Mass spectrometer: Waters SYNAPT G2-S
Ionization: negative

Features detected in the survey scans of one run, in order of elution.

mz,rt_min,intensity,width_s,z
187.134,7.41,1.6e3,17,-
345.193,7.41,1.5e3,17,-
340.213,7.41,7.5e2,28,-
130.966,7.41,7.3e2,69,-
457.279,7.41,6.9e2,40,-
441.284,7.41,5.3e2,52,-
291.159,7.41,4.1e2,17,-
458.283,7.41,3.4e2,20,-
183.139,7.49,1.3e3,17,-
459.257,7.49,1.0e3,32,1
509.199,7.49,8.8e2,45,-
397.258,7.49,7.9e2,25,-
439.268,7.49,3.0e2,32,-
242.943,7.49,3.0e2,45,-
535.251,7.54,1.6e3,37,-
347.206,7.54,1.4e3,16,-
265.144,7.54,1.0e3,17,-
209.154,7.54,1.0e3,28,-
225.059,7.54,3.3e2,43,-
381.227,7.62,1.3e3,15,-
361.222,7.62,1.1e3,32,-
239.084,7.62,4.3e2,20,-
459.295,7.62,3.9e2,15,-
212.002,7.62,3.2e2,68,-
379.212,7.62,2.8e2,51,-
447.259,7.68,1.6e3,53,1
397.185,7.68,1.5e3,16,-
393.170,7.68,9.5e2,44,-
425.254,7.68,9.4e2,20,-
211.170,7.68,6.6e2,28,-
359.206,7.68,3.9e2,20,-
246.578,7.68,3.4e2,28,-
288.619,7.74,1.4e3,56,2
279.614,7.74,9.0e2,23,2
409.185,7.74,5.8e2,20,-
423.274,7.74,4.8e2,33,-
289.618,7.74,4.0e2,28,-
352.083,7.74,2.2e2,33,-
183.012,7.74,1.7e2,56,-
223.170,7.82,4.1e2,32,-
473.307,7.82,2.9e2,36,-
134.006,7.82,1.4e2,40,-
227.165,7.88,3.3e2,25,-
231.930,7.88,2.7e2,28,-
238.836,7.88,2.2e2,43,-
267.141,7.88,1.8e2,20,-
172.991,7.88,1.7e2,31,-
272.882,7.88,1.4e2,31,-
425.286,7.95,4.0e2,33,-
174.864,8.01,3.3e2,101,-
256.847,8.09,2.5e2,92,-
250.840,8.09,2.3e2,53,-
493.314,8.09,1.4e2,20,-
529.303,8.15,5.5e2,16,-
240.911,8.15,3.5e2,97,-
128.928,8.15,2.3e2,44,-
313.236,8.21,7.5e2,15,-
285.206,8.21,5.2e2,12,-
395.246,8.21,3.5e2,28,-
358.845,8.21,1.6e2,20,-
394.891,8.28,4.3e2,84,-
269.132,8.28,3.1e2,25,-
295.137,8.28,2.4e2,35,-
468.892,8.28,2.1e2,33,-
464.879,8.28,1.7e2,28,-
371.244,8.34,1.1e3,13,-
243.196,8.34,8.2e2,12,-
435.204,8.34,3.5e2,35,-
425.292,8.34,2.7e2,36,-
187.099,8.42,1.8e2,25,-
129.936,8.48,1.9e2,56,-
184.916,8.48,1.6e2,44,-
280.623,8.56,6.2e2,15,-
473.281,8.56,5.5e2,33,-
192.928,8.56,4.6e2,92,-
295.228,8.61,3.3e2,48,-
333.133,8.61,2.1e2,51,-
255.195,8.67,4.0e2,64,-
381.230,8.67,2.3e2,61,-
343.248,8.75,4.8e2,31,-
102.949,8.75,3.4e2,149,-
297.243,8.81,1.2e3,16,-
241.181,8.81,4.6e2,40,-
260.916,8.81,3.3e2,112,-
187.941,8.81,3.2e2,117,-
330.897,8.81,2.7e2,73,-
269.211,8.89,8.5e2,45,-
468.898,8.89,4.3e2,23,-
431.194,8.89,3.4e2,23,-
264.856,8.89,1.5e2,20,-
311.168,8.94,1.1e3,59,-
407.185,9.02,8.8e2,36,-
250.145,9.02,6.9e2,45,-
328.903,9.02,6.0e2,65,-
257.211,9.02,5.1e2,45,-
421.224,9.02,2.2e2,28,-
283.226,9.08,6.3e2,40,-
321.209,9.08,3.6e2,76,-
255.198,9.08,2.8e2,23,-
128.959,9.08,1.5e2,28,-
150.916,9.14,4.6e2,116,-
398.885,9.14,3.4e2,36,-
172.990,9.14,1.6e2,40,-
468.893,9.22,5.1e2,25,-
196.024,9.28,3.9e2,63,-
146.923,9.28,3.2e2,36,-
190.928,9.36,9.7e2,41,-
396.889,9.36,6.9e2,53,-
285.242,9.36,3.7e2,24,-
165.042,9.36,3.4e2,53,-
394.889,9.41,1.0e3,65,-
326.902,9.41,7.8e2,68,-
341.195,9.41,7.1e2,56,-
192.929,9.41,4.2e2,45,-
630.795,9.41,4.0e2,126,-
166.982,9.41,3.6e2,137,-
160.936,9.41,2.1e2,76,-
102.957,9.49,1.4e3,253,-
200.857,9.49,8.6e2,15,-
410.859,9.49,8.5e2,57,-
118.927,9.49,7.0e2,98,-
258.915,9.49,6.6e2,53,-
309.173,9.49,6.4e2,81,-
146.939,9.49,5.9e2,148,-
478.846,9.49,5.6e2,85,-
181.992,9.49,5.0e2,40,-
272.883,9.49,5.0e2,56,-
730.816,9.49,3.8e2,37,-
159.893,9.49,3.6e2,28,-
788.771,9.49,3.4e2,60,-
598.849,9.49,3.3e2,28,-
176.895,9.49,3.1e2,129,-
376.902,9.49,2.7e2,89,-
384.861,9.49,2.0e2,24,-
416.804,9.49,1.7e2,37,-
216.854,9.55,9.2e2,25,-
114.934,9.55,8.8e2,98,-
377.271,9.55,8.8e2,61,-
256.846,9.55,7.4e2,32,-
177.902,9.55,5.2e2,24,-
307.158,9.55,5.2e2,20,-
510.878,9.55,5.1e2,73,-
154.948,9.55,4.5e2,40,-
820.717,9.55,4.1e2,25,-
714.755,9.55,4.1e2,45,-
432.192,9.55,4.1e2,44,-
316.874,9.55,2.9e2,20,-
212.003,9.55,2.6e2,63,-
180.900,9.55,2.6e2,73,-
484.790,9.55,2.5e2,40,-
774.701,9.55,2.3e2,20,-
275.026,9.55,2.0e2,93,-
318.871,9.55,1.8e2,28,-
746.704,9.55,1.6e2,48,-
271.227,9.61,1.5e3,32,-
426.832,9.61,7.6e2,65,-
358.845,9.61,7.4e2,68,-
240.929,9.61,6.1e2,65,-
458.867,9.61,5.8e2,85,-
100.926,9.61,3.9e2,89,-
698.780,9.61,3.8e2,85,-
568.834,9.61,3.7e2,48,-
300.810,9.61,3.0e2,45,-
172.941,9.61,2.6e2,48,-
206.938,9.61,2.5e2,104,-
568.752,9.61,2.0e2,32,-
530.866,9.61,1.9e2,60,-
342.872,9.69,1.3e3,65,-
104.954,9.69,7.6e2,37,-
195.905,9.69,5.1e2,116,-
762.759,9.69,4.3e2,56,-
220.956,9.69,4.0e2,32,-
294.830,9.69,3.8e2,37,-
578.866,9.69,3.8e2,88,-
184.916,9.69,3.7e2,57,-
195.050,9.69,3.4e2,65,-
824.723,9.69,2.8e2,28,-
266.906,9.69,2.5e2,28,-
848.723,9.69,2.4e2,37,-
453.923,9.69,2.1e2,45,-
217.854,9.69,1.9e2,33,-
172.958,9.69,1.7e2,28,-
353.142,9.75,8.4e2,21,-
662.827,9.75,6.1e2,37,-
199.850,9.75,4.8e2,57,-
510.792,9.75,4.6e2,53,-
546.834,9.75,4.5e2,52,-
142.928,9.75,3.7e2,48,-
236.840,9.75,3.1e2,32,-
724.872,9.75,2.7e2,85,-
101.941,9.75,2.7e2,35,-
368.797,9.75,2.6e2,17,-
303.200,9.75,2.6e2,65,-
636.735,9.75,2.5e2,41,-
431.191,9.83,1.3e3,53,-
306.823,9.83,9.8e2,48,-
222.840,9.83,7.0e2,76,-
494.819,9.83,6.8e2,52,-
562.807,9.83,6.0e2,48,-
798.718,9.83,5.3e2,48,-
280.898,9.83,4.8e2,93,-
239.836,9.83,4.5e2,76,-
271.063,9.83,3.9e2,45,-
614.820,9.83,3.8e2,57,-
264.856,9.83,3.7e2,76,-
500.850,9.83,3.5e2,28,-
138.910,9.83,3.5e2,65,-
810.695,9.83,2.6e2,45,-
367.264,9.83,2.4e2,17,-
682.805,9.83,2.3e2,65,-
652.798,9.83,2.0e2,40,-
254.927,9.83,1.5e2,48,-
200.859,9.89,1.5e3,68,-
290.858,9.89,6.8e2,41,-
710.744,9.89,5.3e2,80,-
730.727,9.89,5.1e2,85,-
656.881,9.89,4.9e2,93,-
834.754,9.89,4.3e2,68,-
433.187,9.89,4.0e2,65,-
348.885,9.89,3.3e2,28,-
814.685,9.89,2.9e2,56,-
788.681,9.89,2.9e2,37,-
223.841,9.89,2.1e2,25,-
690.834,9.89,1.8e2,33,-
238.836,9.97,1.5e3,60,-
178.051,9.97,1.3e3,238,-
212.910,9.97,9.0e2,101,-
782.741,9.97,5.4e2,57,-
312.835,9.97,4.8e2,84,-
652.780,9.97,3.5e2,25,-
748.780,9.97,3.5e2,32,-
198.864,9.97,3.3e2,36,-
830.656,9.97,2.9e2,28,-
553.858,9.97,2.5e2,56,-
462.875,9.97,2.2e2,36,-
265.904,10.02,1.2e3,180,-
185.006,10.02,2.7e2,25,-
680.796,10.02,2.6e2,70,-
458.773,10.02,2.0e2,20,-
206.898,10.08,1.1e3,61,-
694.768,10.08,5.1e2,85,-
141.924,10.08,4.1e2,61,-
578.781,10.08,3.7e2,57,-
426.834,10.16,5.5e2,35,-
332.843,10.16,4.0e2,61,-
612.812,10.16,3.9e2,32,-
328.810,10.16,3.8e2,76,-
594.751,10.16,2.9e2,73,-
326.186,10.16,2.7e2,23,-
848.701,10.16,2.2e2,43,-
584.790,10.16,2.2e2,45,-
390.785,10.16,1.9e2,41,-
333.135,10.22,1.2e3,28,-
205.937,10.22,1.1e3,96,-
145.924,10.22,6.2e2,97,-
526.851,10.22,4.9e2,57,-
102.932,10.22,3.9e2,213,-
646.766,10.22,3.8e2,76,-
578.775,10.22,3.4e2,40,-
674.862,10.22,2.2e2,28,-
401.913,10.22,2.1e2,48,-
225.955,10.22,2.0e2,40,-
307.825,10.22,1.7e2,36,-
369.173,10.30,6.8e2,25,-
714.749,10.30,4.4e2,60,-
128.035,10.30,3.3e2,213,-
125.929,10.30,2.4e2,116,-
146.922,10.30,2.2e2,43,-
364.859,10.30,2.2e2,60,-
526.761,10.30,1.7e2,41,-
101.934,10.36,9.8e2,84,-
201.859,10.36,3.6e2,61,-
236.960,10.36,2.6e2,73,-
560.797,10.36,2.5e2,40,-
132.900,10.36,2.5e2,23,-
757.818,10.36,2.3e2,25,-
448.834,10.36,2.0e2,64,-
348.818,10.36,1.8e2,36,-
788.769,10.43,5.7e2,28,-
365.141,10.43,3.7e2,36,-
584.809,10.43,3.4e2,48,-
432.847,10.43,3.3e2,52,-
183.013,10.43,3.2e2,93,-
600.778,10.43,2.0e2,41,-
832.752,10.49,3.6e2,41,-
642.756,10.49,3.3e2,28,-
364.869,10.49,3.1e2,36,-
578.782,10.49,2.1e2,56,-
721.784,10.49,1.7e2,32,-
266.933,10.55,2.8e2,32,-
279.164,10.55,2.6e2,73,-
594.846,10.55,2.6e2,48,-
822.697,10.55,2.6e2,51,-
752.704,10.55,2.5e2,44,-
746.708,10.55,1.7e2,25,-
799.719,10.55,1.6e2,28,-
212.001,10.55,1.6e2,40,-
442.892,10.63,5.9e2,132,-
673.860,10.63,2.6e2,48,-
239.068,10.63,2.3e2,35,-
768.707,10.63,2.2e2,20,-
128.929,10.69,8.3e2,141,-
720.786,10.69,4.3e2,23,-
453.929,10.69,3.0e2,23,-
570.825,10.82,3.7e2,40,-
432.861,10.82,3.3e2,68,-
334.918,10.82,2.8e2,28,-
670.762,10.82,2.1e2,76,-
516.806,10.82,2.1e2,48,-
784.746,10.82,1.7e2,28,-
790.751,10.96,2.6e2,43,-
172.941,10.96,2.4e2,148,-
814.683,10.96,2.3e2,48,-
757.818,10.96,2.0e2,28,-
674.850,10.96,1.4e2,31,-
804.750,11.02,4.3e2,43,-
469.897,11.02,3.0e2,23,-
246.038,11.02,2.8e2,136,-
296.872,11.02,2.3e2,127,-
137.024,11.02,1.9e2,28,-
144.045,11.02,1.8e2,107,-
846.713,11.10,5.5e2,41,-
678.808,11.10,3.8e2,28,-
407.182,11.10,1.7e2,23,-
774.788,11.15,5.3e2,48,-
256.903,11.15,3.0e2,84,-
239.066,11.15,2.7e2,28,-
724.867,11.15,2.1e2,64,-
791.767,11.15,1.5e2,25,-
830.754,11.23,4.2e2,33,-
237.945,11.23,4.1e2,72,-
196.023,11.23,3.2e2,31,-
224.998,11.23,2.2e2,100,-
134.007,11.23,2.0e2,64,-
835.761,11.23,2.0e2,40,-
183.013,11.23,2.0e2,56,-
726.721,11.29,2.5e2,76,-
453.923,11.29,2.3e2,43,-
149.994,11.29,2.1e2,36,-
664.824,11.29,2.0e2,153,-
756.816,11.37,1.1e3,137,-
364.871,11.37,4.0e2,64,-
209.079,11.37,3.8e2,44,-
179.055,11.37,3.4e2,104,-
586.799,11.37,3.3e2,72,-
732.810,11.37,2.4e2,23,-
816.772,11.37,2.3e2,44,-
721.775,11.37,2.2e2,33,-
282.906,11.37,1.9e2,20,-
341.003,11.37,1.5e2,44,-
569.834,11.43,3.1e2,36,-
528.850,11.43,3.0e2,196,-
736.761,11.43,2.8e2,43,-
244.975,11.43,2.4e2,40,-
167.033,11.43,1.9e2,41,-
177.903,11.43,1.8e2,33,-
833.749,11.43,1.5e2,28,-
673.863,11.43,1.4e2,33,-
690.830,11.48,3.9e2,117,-
360.973,11.48,3.8e2,92,-
838.697,11.48,3.4e2,63,-
804.721,11.48,2.1e2,20,-
562.805,11.48,1.6e2,23,-
381.231,11.56,7.3e2,40,-
121.029,11.56,2.9e2,76,-
408.850,11.56,2.3e2,92,-
827.775,11.56,1.9e2,28,-
294.181,11.56,1.7e2,41,-
263.961,11.56,1.7e2,44,-
637.811,11.56,1.5e2,28,-
390.881,11.62,5.2e2,41,-
402.910,11.62,4.2e2,28,-
134.061,11.62,3.9e2,69,-
309.173,11.62,2.9e2,23,-
662.739,11.62,1.2e2,16,-
542.832,11.70,5.1e2,31,-
848.719,11.70,4.1e2,109,-
356.160,11.70,2.1e2,56,-
835.728,11.70,2.0e2,28,-
698.778,11.70,1.9e2,28,-
180.923,11.70,1.5e2,61,-
773.789,11.76,3.1e2,100,-
602.779,11.76,2.0e2,120,-
185.008,11.76,2.0e2,40,-
154.996,11.76,1.9e2,33,-
746.699,11.76,1.3e2,31,-
824.805,11.84,8.2e2,149,-
364.866,11.84,4.6e2,56,-
486.871,11.84,4.4e2,59,-
644.760,11.84,2.9e2,53,-
197.992,11.84,2.7e2,92,-
448.824,11.84,2.5e2,43,-
798.708,11.84,2.3e2,87,-
738.755,11.84,2.2e2,43,-
246.039,11.84,2.1e2,36,-
205.937,11.89,8.7e2,97,1
642.763,11.89,4.3e2,92,-
138.019,11.89,3.9e2,127,-
187.097,11.89,3.6e2,31,-
658.734,11.89,2.6e2,116,-
